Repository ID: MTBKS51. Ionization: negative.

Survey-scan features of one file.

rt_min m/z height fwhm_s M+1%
6.29 521.332 2.2e1 6 -
6.29 145.933 1.1e1 3 -
6.30 115.922 1.9e1 4 -
6.30 162.987 8.8e0 4 -
6.31 805.278 6.1e0 6 -
6.32 118.988 7.6e0 8 -
6.32 123.902 7.1e0 6 -
6.33 206.972 1.8e1 14 -
6.33 117.929 1.4e1 9 -
6.33 262.861 1.2e1 8 -
6.33 758.019 6.1e0 3 -
6.33 693.104 5.1e0 4 -
6.33 144.924 1.2e1 4 -
6.34 173.873 9.1e0 4 -
6.34 573.275 8.1e0 4 -
6.34 631.274 5.1e0 5 -
6.35 492.105 5.3e1 6 -
6.35 137.009 4.5e1 29 -
6.35 438.026 3.1e1 5 -
6.35 115.917 2.5e1 6 -
6.36 520.312 1.8e1 3 -
6.36 677.133 1.7e1 8 -
6.36 146.933 1.5e1 5 -
6.37 179.106 4.0e1 4 -
6.37 125.876 1.2e1 4 -
6.37 758.034 9.1e0 4 -
6.38 789.261 2.9e1 4 -
6.38 223.098 1.9e1 5 -
6.38 146.939 1.7e1 8 -
6.38 339.107 8.7e0 3 -
6.38 610.049 5.1e0 5 -
6.38 179.109 3.3e1 6 -
6.38 185.039 2.9e1 3 -
6.38 642.128 1.8e1 5 -
6.38 591.004 1.0e1 2 -
6.38 203.051 9.1e0 5 -
6.39 592.187 1.6e1 2 -
6.39 185.033 1.6e1 5 -
6.39 183.013 1.4e1 7 -
6.39 114.929 6.4e0 4 -
6.39 747.240 4.1e0 3 -
6.40 692.077 4.1e0 3 -
6.41 389.118 2.7e1 5 -
6.41 409.061 4.3e0 5 -
6.41 419.033 3.0e0 5 -
6.42 491.149 2.5e1 3 -
6.42 100.929 1.5e1 5 -
6.42 145.928 1.3e1 4 -
6.43 563.341 1.6e1 5 -
6.43 162.985 1.2e1 4 -
6.43 262.861 1.0e1 3 -
6.43 410.028 9.1e0 2 -
6.43 643.125 8.1e0 4 -
6.43 143.031 7.1e0 3 -
6.43 791.267 6.5e0 4 -
6.44 129.877 9.1e0 4 -
6.44 105.935 4.1e0 5 -
6.44 751.408 4.1e0 7 -
6.45 112.985 8.1e0 6 -
6.47 118.930 7.1e0 5 -
6.47 101.023 4.1e0 7 -
6.48 605.351 2.7e1 4 -
6.48 476.102 1.5e1 3 -
6.48 805.329 7.1e0 5 -
6.48 146.888 5.8e0 3 -
6.49 223.053 9.0e0 4 -
6.52 478.115 3.0e1 4 -
6.52 173.868 1.7e1 5 -
6.53 115.921 2.4e1 12 -
6.53 103.919 1.6e1 13 -
6.53 543.292 6.1e0 2 -
6.54 137.008 3.8e1 14 -
6.54 610.106 1.2e1 4 -
6.54 827.258 9.7e0 5 -
6.54 118.995 8.1e0 5 -
6.55 181.123 7.0e0 7 -
6.55 129.881 2.3e0 3 -
6.55 492.103 3.4e1 5 -
6.55 114.938 1.0e1 5 -
6.55 127.872 8.4e0 3 -
6.55 135.900 7.1e0 7 -
6.56 134.987 1.2e1 4 -
6.57 100.934 1.7e1 11 -
6.57 128.931 5.7e0 5 -
6.58 603.335 2.7e1 7 -
6.59 179.110 8.1e0 6 -
6.60 543.321 1.1e1 5 -
6.60 563.333 1.0e1 4 -
6.60 603.327 2.6e1 7 -
6.60 476.105 1.1e1 4 -
6.60 678.121 8.1e0 6 -
6.62 561.321 1.4e1 8 -
6.62 438.018 5.1e0 5 -
6.64 751.401 1.0e1 5 -
6.64 217.864 9.1e0 5 -
6.64 709.395 6.3e0 5 -
6.64 152.901 5.1e0 6 -
6.64 112.984 4.1e0 3 -
6.65 100.930 1.5e1 12 -
6.65 262.863 9.1e0 4 -
